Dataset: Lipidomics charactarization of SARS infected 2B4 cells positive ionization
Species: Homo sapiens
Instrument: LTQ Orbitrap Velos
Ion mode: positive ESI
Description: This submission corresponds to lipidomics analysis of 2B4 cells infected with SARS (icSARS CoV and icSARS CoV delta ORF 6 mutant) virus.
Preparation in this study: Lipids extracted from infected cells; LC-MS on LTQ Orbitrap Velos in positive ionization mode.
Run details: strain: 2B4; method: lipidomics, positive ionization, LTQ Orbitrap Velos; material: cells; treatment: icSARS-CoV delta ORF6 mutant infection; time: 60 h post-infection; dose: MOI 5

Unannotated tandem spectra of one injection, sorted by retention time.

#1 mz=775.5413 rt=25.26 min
<pre>
#1 184.072 / 100
#2 185.076 / 13
#3 195.136 / 18
#4 281.173 / 14
#5 339.286 / 15
</pre>

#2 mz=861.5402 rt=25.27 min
<pre>
#1 601.521 / 27
#2 676.570 / 4
#3 801.667 / 5
#4 843.676 / 23
#5 844.653 / 100
</pre>

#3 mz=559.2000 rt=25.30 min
<pre>
#1 183.123 / 10
#2 341.995 / 9
#3 541.529 / 21
#4 542.200 / 100
</pre>

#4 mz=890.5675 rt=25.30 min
<pre>
#1 287.070 / 6
#2 506.377 / 7
#3 547.585 / 6
#4 548.578 / 19
#5 566.522 / 11
#6 599.606 / 7
#7 609.566 / 9
#8 629.692 / 12
#9 630.638 / 23
#10 631.620 / 9
#11 705.555 / 17
#12 799.588 / 4
#13 834.444 / 7
#14 854.595 / 14
#15 855.609 / 19
#16 861.673 / 6
#17 872.651 / 100
#18 873.708 / 8
</pre>

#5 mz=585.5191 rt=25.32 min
<pre>
#1 157.109 / 7
#2 171.059 / 8
#3 185.074 / 6
#4 187.080 / 7
#5 199.087 / 6
#6 201.114 / 6
#7 203.116 / 27
#8 225.157 / 11
#9 269.204 / 100
#10 271.210 / 14
#11 281.223 / 29
#12 287.204 / 22
#13 297.137 / 8
#14 298.198 / 11
#15 299.248 / 18
#16 353.263 / 13
#17 529.314 / 8
#18 567.400 / 8
</pre>

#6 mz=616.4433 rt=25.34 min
<pre>
#1 270.302 / 9
#2 271.207 / 6
#3 277.349 / 7
#4 321.310 / 5
#5 327.175 / 28
#6 328.261 / 100
#7 329.270 / 72
#8 330.281 / 22
#9 333.287 / 18
#10 334.255 / 12
#11 341.360 / 7
#12 345.284 / 7
#13 515.500 / 6
#14 560.409 / 8
#15 581.482 / 13
#16 598.346 / 29
#17 599.334 / 28
#18 607.655 / 14
</pre>

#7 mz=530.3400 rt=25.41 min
<pre>
#1 270.210 / 5
#2 389.283 / 11
#3 408.256 / 6
#4 409.300 / 12
#5 473.289 / 53
#6 474.302 / 79
#7 475.272 / 10
#8 511.473 / 6
#9 512.407 / 18
#10 513.334 / 100
</pre>

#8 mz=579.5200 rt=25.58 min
<pre>
#1 135.034 / 3
#2 151.168 / 2
#3 239.188 / 14
#4 240.186 / 14
#5 241.182 / 3
#6 247.201 / 5
#7 248.197 / 5
#8 265.216 / 21
#9 266.210 / 26
#10 267.228 / 8
#11 321.254 / 6
#12 322.261 / 10
#13 323.274 / 4
#14 504.493 / 5
#15 505.509 / 5
#16 523.402 / 3
#17 561.441 / 3
#18 579.511 / 100
</pre>

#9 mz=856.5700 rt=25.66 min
<pre>
#1 183.995 / 23
#2 259.112 / 7
#3 281.003 / 6
#4 283.183 / 5
#5 480.434 / 6
#6 496.350 / 6
#7 577.428 / 17
#8 597.566 / 9
#9 599.507 / 7
#10 657.648 / 8
#11 671.656 / 11
#12 715.549 / 5
#13 820.532 / 21
#14 821.629 / 9
#15 828.566 / 5
#16 837.941 / 11
#17 838.590 / 100
#18 839.637 / 30
</pre>

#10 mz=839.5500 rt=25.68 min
<pre>
#1 183.994 / 7
#2 578.586 / 9
#3 579.536 / 14
#4 626.520 / 6
#5 653.546 / 11
#6 654.570 / 100
#7 820.950 / 7
#8 821.623 / 20
#9 822.635 / 17
</pre>

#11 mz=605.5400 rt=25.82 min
<pre>
#1 135.038 / 9
#2 149.042 / 6
#3 151.063 / 7
#4 163.093 / 6
#5 247.184 / 18
#6 248.179 / 17
#7 249.182 / 5
#8 265.192 / 95
#9 266.194 / 100
#10 267.202 / 30
#11 321.227 / 23
#12 322.238 / 31
#13 323.247 / 13
#14 530.512 / 22
#15 531.508 / 19
#16 548.518 / 5
#17 549.494 / 5
#18 587.441 / 6
</pre>

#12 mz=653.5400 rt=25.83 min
<pre>
#1 145.042 / 12
#2 159.067 / 12
#3 169.034 / 12
#4 171.047 / 14
#5 183.056 / 11
#6 185.066 / 15
#7 201.091 / 11
#8 213.093 / 11
#9 265.187 / 12
#10 267.182 / 13
#11 339.247 / 13
#12 341.269 / 80
#13 342.285 / 100
#14 343.269 / 17
#15 367.243 / 14
#16 368.215 / 19
#17 371.272 / 16
#18 653.539 / 52
</pre>

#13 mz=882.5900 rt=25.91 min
<pre>
#1 184.025 / 10
#2 283.053 / 18
#3 287.015 / 13
#4 577.612 / 13
#5 601.549 / 8
#6 621.613 / 9
#7 622.561 / 61
#8 623.548 / 31
#9 625.557 / 7
#10 626.374 / 6
#11 627.568 / 9
#12 697.501 / 8
#13 822.630 / 7
#14 846.716 / 21
#15 847.633 / 10
#16 854.709 / 10
#17 864.599 / 100
#18 865.613 / 15
</pre>

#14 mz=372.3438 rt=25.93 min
<pre>
#1 129.028 / 51
#2 270.268 / 100
#3 283.236 / 19
#4 316.258 / 5
</pre>

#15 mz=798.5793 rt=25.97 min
<pre>
#1 184.023 / 5
#2 459.231 / 13
#3 460.253 / 13
#4 599.547 / 17
#5 613.548 / 100
#6 657.520 / 4
#7 780.569 / 26
</pre>

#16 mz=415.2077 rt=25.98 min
<pre>
#1 119.035 / 100
#2 126.990 / 8
#3 133.024 / 5
#4 277.059 / 7
#5 295.075 / 28
#6 397.273 / 7
</pre>

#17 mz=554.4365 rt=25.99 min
<pre>
#1 270.255 / 55
#2 288.264 / 48
#3 295.161 / 5
#4 326.234 / 5
#5 344.258 / 75
#6 345.269 / 49
#7 372.230 / 9
#8 428.302 / 7
#9 536.439 / 100
#10 537.416 / 7
</pre>

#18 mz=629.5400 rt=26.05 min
<pre>
#1 269.204 / 5
#2 270.198 / 6
#3 341.296 / 69
#4 342.281 / 100
#5 343.274 / 37
</pre>

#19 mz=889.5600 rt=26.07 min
<pre>
#1 343.271 / 4
#2 627.539 / 19
#3 628.553 / 32
#4 629.556 / 100
#5 871.556 / 8
</pre>

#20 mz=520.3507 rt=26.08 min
<pre>
#1 210.129 / 37
#2 227.229 / 14
#3 264.216 / 21
#4 295.167 / 22
#5 338.190 / 29
#6 352.265 / 10
#7 394.255 / 8
#8 449.398 / 9
#9 460.235 / 7
#10 462.305 / 12
#11 463.296 / 58
#12 464.277 / 95
#13 465.210 / 15
#14 485.303 / 17
#15 490.373 / 15
#16 501.537 / 23
#17 502.421 / 100
#18 503.377 / 66
</pre>

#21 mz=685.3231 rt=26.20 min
<pre>
#1 550.519 / 6
#2 551.485 / 17
#3 622.276 / 11
#4 667.546 / 15
#5 668.314 / 100
#6 668.924 / 6
</pre>

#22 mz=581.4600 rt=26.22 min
<pre>
#1 270.247 / 100
#2 271.258 / 75
#3 337.190 / 6
#4 338.172 / 5
#5 371.037 / 11
#6 525.305 / 23
#7 562.489 / 9
#8 563.478 / 40
#9 564.331 / 4
</pre>

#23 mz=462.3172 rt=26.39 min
<pre>
#1 225.078 / 25
#2 233.113 / 7
#3 289.193 / 100
#4 312.282 / 16
#5 333.124 / 45
#6 354.243 / 6
#7 388.384 / 9
#8 389.210 / 57
#9 405.282 / 6
#10 406.236 / 28
#11 424.367 / 33
#12 426.294 / 8
#13 427.296 / 9
#14 443.755 / 6
#15 444.535 / 51
#16 445.271 / 84
#17 447.376 / 11
#18 453.379 / 6
</pre>

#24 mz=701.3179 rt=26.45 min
<pre>
#1 251.177 / 6
#2 265.181 / 9
#3 339.976 / 100
#4 538.175 / 5
#5 608.265 / 6
#6 622.248 / 14
#7 650.272 / 12
#8 683.505 / 4
</pre>

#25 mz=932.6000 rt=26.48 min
<pre>
#1 286.958 / 75
#2 599.464 / 12
#3 627.496 / 35
#4 666.449 / 12
#5 668.540 / 12
#6 672.458 / 15
#7 690.914 / 14
#8 692.455 / 10
#9 803.427 / 21
#10 859.742 / 21
#11 876.623 / 13
#12 888.610 / 21
#13 896.565 / 39
#14 897.598 / 14
#15 903.719 / 19
#16 914.573 / 100
#17 915.464 / 24
#18 924.197 / 12
</pre>

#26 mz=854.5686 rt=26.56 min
<pre>
#1 184.025 / 34
#2 259.147 / 14
#3 544.319 / 59
#4 577.544 / 10
#5 578.501 / 8
#6 579.559 / 15
#7 627.569 / 10
#8 628.582 / 16
#9 655.574 / 83
#10 669.616 / 14
#11 713.541 / 10
#12 767.601 / 9
#13 794.601 / 31
#14 818.587 / 18
#15 819.599 / 24
#16 835.659 / 13
#17 836.575 / 100
#18 837.523 / 52
</pre>

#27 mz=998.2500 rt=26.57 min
<pre>
#1 340.002 / 8
#2 622.237 / 61
#3 623.258 / 31
#4 624.253 / 100
#5 640.282 / 7
#6 642.229 / 13
#7 981.190 / 13
</pre>

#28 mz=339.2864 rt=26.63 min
<pre>
#1 93.069 / 38
#2 95.085 / 100
#3 97.064 / 16
#4 97.101 / 74
#5 107.085 / 40
#6 109.100 / 64
#7 111.080 / 13
#8 111.116 / 24
#9 121.100 / 75
#10 123.116 / 20
#11 125.095 / 12
#12 135.116 / 67
#13 149.131 / 28
#14 163.147 / 12
#15 283.166 / 32
#16 323.198 / 16
#17 324.201 / 18
#18 339.290 / 84
</pre>

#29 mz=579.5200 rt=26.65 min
<pre>
#1 237.173 / 8
#2 238.164 / 6
#3 239.190 / 21
#4 240.174 / 23
#5 241.211 / 8
#6 248.197 / 9
#7 265.199 / 26
#8 266.223 / 39
#9 267.193 / 24
#10 270.254 / 100
#11 322.321 / 13
#12 323.245 / 10
#13 337.150 / 9
#14 505.502 / 14
#15 523.338 / 17
#16 561.410 / 20
#17 562.435 / 40
#18 570.799 / 6
</pre>

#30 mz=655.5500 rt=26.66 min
<pre>
#1 159.055 / 30
#2 171.074 / 33
#3 185.097 / 35
#4 199.174 / 30
#5 201.166 / 41
#6 213.124 / 40
#7 267.214 / 29
#8 314.210 / 31
#9 341.279 / 84
#10 342.279 / 100
#11 368.286 / 29
#12 369.244 / 75
#13 370.255 / 100
#14 371.255 / 38
#15 521.352 / 61
#16 599.356 / 62
#17 637.637 / 89
#18 638.305 / 95
</pre>
